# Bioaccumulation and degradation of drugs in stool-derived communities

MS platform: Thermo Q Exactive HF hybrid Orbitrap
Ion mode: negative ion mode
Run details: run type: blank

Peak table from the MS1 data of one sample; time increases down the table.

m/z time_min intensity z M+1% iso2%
207.008 0.42 1.8e5 - - -
329.124 0.42 1.8e5 - - -
429.213 0.42 1.7e5 - - -
329.197 0.42 1.7e5 - - -
237.036 0.42 1.7e5 - - -
271.021 0.42 1.6e5 - - -
271.083 0.42 1.6e5 - - -
389.219 0.42 1.6e5 - - -
221.024 0.42 1.6e5 - - -
405.214 0.42 1.6e5 - - -
315.027 0.42 1.6e5 - - -
289.093 0.42 1.6e5 - - -
299.016 0.42 1.6e5 - - -
171.007 0.42 1.6e5 - - -
333.192 0.42 1.6e5 - - -
345.192 0.42 1.6e5 - - -
269.006 0.42 1.6e5 - - -
225.149 0.42 1.6e5 - - -
435.224 0.42 1.5e5 - - -
445.245 0.42 1.5e5 - - -
433.172 0.42 1.5e5 - - -
301.012 0.42 1.5e5 - - -
157.086 0.42 1.5e5 - - -
267.010 0.42 1.4e5 - - -
251.015 0.42 1.4e5 - - -
389.146 0.42 1.4e5 - - -
167.071 0.42 1.4e5 - - -
331.022 0.42 1.4e5 - - -
219.009 0.42 1.4e5 - - -
449.240 0.42 1.4e5 - - -
349.013 0.42 1.4e5 - - -
165.019 0.42 1.4e5 - - -
236.999 0.42 1.4e5 - - -
281.026 0.42 1.3e5 - - -
211.061 0.42 1.3e5 - - -
385.151 0.42 1.3e5 - - -
271.001 0.42 1.3e5 - - -
319.231 0.42 1.3e5 - - -
303.181 0.42 1.2e5 - - -
375.130 0.42 1.2e5 - - -
371.134 0.42 1.2e5 - - -
224.999 0.42 1.2e5 - - -
399.166 0.42 1.2e5 - - -
477.271 0.42 1.2e5 - - -
433.245 0.42 1.2e5 - - -
417.250 0.42 1.1e5 - - -
303.028 0.42 1.1e5 - - -
465.234 0.42 1.1e5 - - -
173.045 0.42 1.0e5 - - -
339.200 0.42 9.9e4 - - -
363.029 0.42 9.7e4 - - -
379.198 0.42 2.2e5 - - -
377.182 0.42 2.1e5 - - -
241.072 0.42 2.1e5 - - -
289.012 0.42 1.7e5 - - -
331.103 0.42 1.4e5 - - -
204.993 0.42 1.2e5 - - -
263.077 0.42 1.2e5 - - -
351.009 0.42 1.1e5 - - -
421.209 0.42 1.1e5 - - -
353.025 0.42 1.0e5 - - -
87.924 0.43 1.4e5 - - -
189.931 0.44 1.8e5 - - -
364.125 0.44 8.6e4 - - -
386.841 0.45 2.0e5 - - -
129.936 0.45 1.2e5 - - -
340.836 0.45 7.9e4 - - -
392.157 0.45 6.7e4 - - -
408.151 0.45 5.6e4 - - -
259.816 0.45 1.6e5 - - -
99.925 0.45 1.6e5 - - -
101.933 0.45 1.3e5 - - -
131.944 0.45 8.5e4 - - -
163.928 0.45 8.3e4 - - -
257.984 0.45 8.3e4 - - -
216.877 0.45 8.2e4 - - -
194.905 0.45 7.4e4 - - -
219.845 0.45 6.9e4 - - -
197.889 0.45 6.6e4 - - -
323.090 0.45 5.9e4 - - -
290.854 0.45 5.7e4 - - -
194.924 0.45 5.5e4 - - -
177.903 0.45 5.4e4 - - -
90.933 0.45 5.2e4 - - -
153.030 0.45 4.8e4 - - -
307.020 0.45 4.7e4 - - -
339.839 0.45 4.4e4 - - -
362.876 0.46 1.7e5 - - -
199.805 0.46 1.5e5 - - -
248.922 0.46 1.3e5 - - -
219.087 0.46 1.1e5 - - -
195.086 0.46 1.1e5 - - -
98.938 0.46 8.3e4 - - -
352.125 0.46 6.7e4 - - -
191.855 0.46 6.4e4 - - -
82.953 0.46 5.6e4 - - -
207.837 0.46 4.9e4 - - -
213.880 0.46 4.6e4 - - -
117.928 0.47 2.0e5 - - -
159.102 0.47 1.9e5 - - -
148.043 0.47 1.5e5 - - -
350.109 0.47 1.3e5 - - -
149.002 0.47 9.8e4 - - -
114.933 0.47 9.3e4 - - -
315.833 0.47 8.8e4 - - -
160.935 0.47 8.3e4 - - -
276.018 0.47 7.5e4 - - -
113.925 0.47 6.9e4 - - -
369.036 0.47 6.8e4 - - -
149.994 0.47 6.8e4 - - -
285.017 0.47 6.7e4 - - -
110.975 0.47 5.8e4 - - -
165.022 0.47 5.5e4 - - -
109.029 0.47 4.8e4 - - -
347.007 0.48 1.8e5 - - -
373.011 0.48 7.7e4 - - -
141.867 0.48 6.6e4 - - -
308.999 0.48 6.1e4 - - -
114.055 0.48 5.7e4 - - -
335.015 0.48 5.5e4 - - -
429.037 0.48 4.9e4 - - -
281.005 0.48 4.9e4 - - -
405.017 0.48 4.5e4 - - -
195.066 0.48 4.4e4 - - -
325.106 0.48 3.9e4 - - -
181.087 0.48 1.6e5 - - -
109.065 0.48 9.7e4 - - -
197.045 0.48 9.1e4 - - -
253.085 0.48 7.7e4 - - -
173.023 0.48 4.8e4 - - -
264.992 0.48 4.3e4 - - -
329.197 0.48 3.9e4 - - -
233.930 0.49 7.2e4 - - -
165.074 0.49 7.1e4 - - -
187.018 0.49 6.3e4 - - -
145.923 0.49 6.1e4 - - -
90.988 0.49 5.8e4 - - -
144.045 0.49 5.3e4 - - -
83.049 0.50 1.6e5 - - -
111.081 0.50 1.6e5 - - -
302.981 0.50 1.6e5 - - -
95.049 0.50 1.3e5 - - -
205.009 0.50 1.0e5 - - -
222.983 0.50 5.4e4 - - -
403.022 0.50 4.9e4 - - -
313.012 0.50 4.0e4 - - -
113.006 0.50 2.2e5 - - -
207.931 0.50 9.1e4 - - -
315.218 0.50 6.6e4 - - -
235.020 0.50 4.8e4 - - -
238.995 0.50 4.3e4 - - -
315.035 0.51 1.9e5 - - -
343.102 0.51 4.9e4 - - -
179.035 0.51 4.5e4 - - -
155.034 0.52 1.3e5 - - -
301.202 0.52 1.0e5 - - -
401.107 0.52 7.5e4 - - -
283.082 0.52 7.5e4 - - -
274.996 0.52 6.4e4 - - -
123.081 0.52 6.1e4 - - -
303.008 0.52 5.7e4 - - -
415.122 0.52 3.9e4 - - -
217.071 0.53 1.7e5 - - -
256.113 0.53 1.1e5 - - -
329.086 0.53 1.0e5 - - -
301.038 0.53 7.8e4 - - -
287.187 0.53 7.1e4 - - -
231.160 0.53 5.7e4 - - -
106.040 0.53 3.9e4 - - -
199.061 0.53 2.1e5 - - -
273.059 0.53 1.3e5 - - -
299.994 0.53 1.1e5 - - -
223.000 0.53 7.5e4 - - -
229.010 0.53 6.9e4 - - -
312.934 0.53 6.9e4 - - -
403.161 0.53 5.5e4 - - -
403.123 0.53 4.5e4 - - -
197.002 0.53 3.6e4 - - -
227.053 0.54 2.1e5 - - -
92.995 0.54 1.7e5 - - -
204.972 0.54 1.5e5 - - -
141.016 0.54 1.2e5 - - -
216.980 0.54 1.1e5 - - -
171.011 0.54 1.1e5 - - -
301.055 0.54 9.3e4 - - -
341.122 0.54 8.9e4 - - -
419.065 0.54 8.5e4 - - -
286.936 0.54 8.5e4 - - -
241.952 0.54 7.7e4 - - -
255.049 0.54 7.7e4 - - -
184.066 0.54 7.5e4 - - -
372.051 0.54 7.1e4 - - -
341.005 0.54 7.0e4 - - -
311.958 0.54 6.1e4 - - -
122.024 0.54 6.1e4 - - -
213.015 0.54 6.0e4 - - -
118.992 0.54 5.9e4 - - -
373.112 0.54 5.8e4 - - -
251.015 0.54 5.5e4 - - -
221.024 0.54 5.3e4 - - -
345.119 0.54 5.2e4 - - -
417.177 0.54 4.6e4 - - -
285.000 0.54 4.4e4 - - -
299.032 0.54 4.1e4 - - -
409.034 0.54 4.0e4 - - -
425.025 0.54 3.6e4 - - -
85.029 0.55 2.1e5 - - -
259.082 0.55 1.5e5 - - -
284.939 0.55 1.2e5 - - -
415.202 0.55 1.1e5 - - -
283.931 0.55 1.0e5 - - -
247.001 0.55 9.5e4 - - -
221.066 0.55 9.5e4 - - -
90.987 0.55 8.7e4 - - -
404.921 0.55 7.9e4 - - -
231.068 0.55 7.3e4 - - -
375.130 0.55 6.9e4 - - -
211.000 0.55 6.2e4 - - -
192.932 0.55 4.8e4 - - -
447.028 0.55 4.6e4 - - -
451.039 0.55 4.5e4 - - -
449.043 0.55 4.3e4 - - -
345.018 0.55 4.2e4 - - -
417.037 0.55 3.8e4 - - -
259.155 0.55 1.7e5 - - -
71.013 0.55 1.4e5 - - -
261.134 0.55 1.1e5 - - -
273.007 0.55 1.1e5 - - -
95.024 0.55 8.1e4 - - -
91.019 0.55 6.5e4 - - -
225.061 0.55 4.3e4 - - -
203.129 0.56 1.1e5 - - -
267.087 0.56 6.4e4 - - -
437.025 0.56 5.1e4 - - -
363.876 0.56 5.0e4 - - -
286.986 0.57 2.0e5 - - -
247.119 0.57 1.7e5 - - -
186.113 0.57 6.9e4 - - -
325.011 0.57 3.8e4 - - -
427.041 0.57 3.6e4 - - -
232.091 0.57 3.6e4 - - -
138.906 0.57 6.0e4 - - -
345.081 0.57 3.9e4 - - -
235.003 0.57 3.9e4 - - -
185.045 0.58 9.5e4 - - -
308.864 0.58 4.8e4 - - -
313.012 0.58 3.9e4 - - -
609.558 0.58 3.3e4 - - -
185.002 0.58 3.3e4 - - -
369.121 0.59 1.8e5 - - -
140.985 0.59 1.5e5 - - -
90.933 0.59 4.6e4 - - -
92.919 0.59 4.2e4 - - -
334.998 0.59 3.7e4 - - -
145.007 0.59 3.4e4 - - -
202.964 0.60 2.0e5 - - -
318.124 0.60 1.8e5 - - -
112.964 0.60 1.7e5 - - -
401.059 0.60 1.4e5 - - -
359.096 0.60 1.3e5 - - -
349.867 0.60 1.2e5 - - -
248.962 0.60 1.1e5 - - -
115.076 0.60 9.8e4 - - -
257.067 0.60 7.4e4 - - -
326.830 0.60 6.8e4 - - -
128.071 0.60 6.2e4 - - -
317.830 0.60 5.9e4 - - -
307.020 0.60 3.9e4 - - -
293.102 0.60 3.9e4 - - -
281.005 0.60 3.7e4 - - -
118.040 0.60 3.3e4 - - -
65.014 0.60 2.9e4 - - -
389.006 0.60 2.7e4 - - -
308.099 0.60 8.8e4 - - -
394.173 0.60 8.2e4 - - -
339.838 0.60 6.1e4 - - -
125.024 0.60 5.9e4 - - -
171.027 0.60 5.6e4 - - -
305.005 0.60 3.9e4 - - -
190.918 0.61 3.9e4 - - -
401.025 0.61 3.3e4 - - -
445.171 0.62 8.2e4 - - -
172.867 0.62 7.6e4 - - -
126.880 0.62 7.1e4 - - -
345.028 0.62 6.2e4 - - -
332.181 0.62 5.9e4 - - -
148.918 0.62 4.9e4 - - -
301.002 0.62 4.3e4 - - -
351.045 0.62 4.0e4 - - -
275.880 0.62 3.5e4 - - -
92.025 0.62 3.5e4 - - -
367.003 0.62 3.2e4 - - -
136.909 0.62 2.0e5 - - -
376.812 0.62 5.9e4 - - -
128.877 0.62 5.3e4 - - -
337.861 0.62 4.8e4 - - -
384.846 0.62 4.6e4 - - -
100.953 0.62 4.5e4 - - -
140.035 0.62 4.3e4 - - -
138.987 0.62 4.3e4 - - -
379.040 0.62 3.6e4 - - -
293.025 0.62 3.1e4 - - -
345.038 0.62 2.6e4 - - -
340.836 0.63 1.5e5 1 26 -
170.870 0.63 9.5e4 - - -
307.856 0.63 7.2e4 - - -
285.909 0.63 7.0e4 - - -
335.891 0.63 4.7e4 - - -
269.023 0.63 4.4e4 - - -
317.043 0.63 4.0e4 - - -
289.029 0.63 3.6e4 - - -
147.066 0.63 3.1e4 - - -
137.035 0.63 9.1e4 - - -
109.010 0.63 5.6e4 - - -
482.789 0.63 5.1e4 - - -
321.872 0.63 4.6e4 - - -
147.006 0.63 3.5e4 - - -
262.002 0.64 5.3e4 - - -
110.975 0.64 5.0e4 - - -
387.843 0.64 4.6e4 - - -
194.905 0.64 4.6e4 - - -
351.028 0.64 4.5e4 - - -
141.055 0.64 3.9e4 - - -
225.897 0.64 3.9e4 - - -
283.001 0.64 3.6e4 - - -
343.140 0.64 2.9e4 - - -
247.020 0.64 2.9e4 - - -
140.985 0.65 1.7e5 - - -
146.906 0.65 5.0e4 - - -
205.923 0.65 3.9e4 - - -
395.034 0.65 3.9e4 - - -
109.029 0.65 2.9e4 - - -
165.022 0.66 3.8e4 - - -
417.037 0.66 3.4e4 - - -
326.903 0.66 3.3e4 - - -
269.042 0.66 2.9e4 - - -
101.060 0.66 7.1e4 - - -
338.859 0.66 6.2e4 - - -
263.014 0.66 5.2e4 - - -
187.018 0.66 5.1e4 - - -
403.832 0.66 5.0e4 - - -
234.946 0.66 4.6e4 - - -
261.966 0.66 4.0e4 - - -
375.027 0.66 3.3e4 - - -
123.901 0.66 3.3e4 - - -
164.996 0.66 3.1e4 - - -
148.021 0.66 2.5e4 - - -
197.889 0.67 2.2e5 - - -
224.909 0.67 1.7e5 - - -
244.975 0.67 1.3e5 - - -
191.056 0.67 7.0e4 - - -
276.018 0.67 6.8e4 - - -
265.011 0.67 5.5e4 - - -
388.841 0.67 4.8e4 - - -
275.906 0.67 8.7e4 - - -
231.007 0.67 4.2e4 - - -
129.975 0.67 4.1e4 - - -
404.846 0.67 3.6e4 - - -
146.965 0.68 1.9e5 - - -
141.867 0.68 1.4e5 - - -
191.855 0.68 1.4e5 - - -
168.886 0.68 1.3e5 - - -
143.864 0.68 8.4e4 - - -
197.963 0.68 8.2e4 - - -
199.886 0.68 7.4e4 - - -
239.903 0.68 6.9e4 - - -
122.893 0.68 5.6e4 - - -
170.884 0.68 5.6e4 - - -
353.849 0.68 4.9e4 - - -
330.807 0.68 4.2e4 - - -
315.109 0.68 4.2e4 - - -
240.925 0.68 3.8e4 - - -
301.048 0.68 3.8e4 - - -
261.017 0.68 3.3e4 - - -
380.024 0.68 3.3e4 - - -
292.952 0.68 3.3e4 - - -
248.922 0.69 1.5e5 - - -
302.981 0.69 1.3e5 - - -
339.021 0.69 1.0e5 - - -
182.896 0.69 9.6e4 - - -
190.878 0.69 6.0e4 - - -
153.899 0.69 5.7e4 - - -
290.854 0.69 3.5e4 - - -
136.040 0.69 3.3e4 - - -
399.027 0.69 3.0e4 - - -
292.896 0.69 9.8e4 - - -
238.858 0.69 8.5e4 - - -
85.029 0.69 8.3e4 - - -
180.973 0.69 5.2e4 - - -
307.020 0.69 3.9e4 - - -
127.051 0.69 3.9e4 - - -
408.823 0.69 3.7e4 - - -
164.035 0.69 3.4e4 - - -
433.048 0.69 3.2e4 - - -
451.040 0.69 3.0e4 - - -
282.841 0.69 2.9e4 - - -
581.527 0.69 2.8e4 - - -
111.008 0.70 1.9e5 - - -
299.919 0.70 1.7e5 - - -
185.865 0.70 9.0e4 - - -
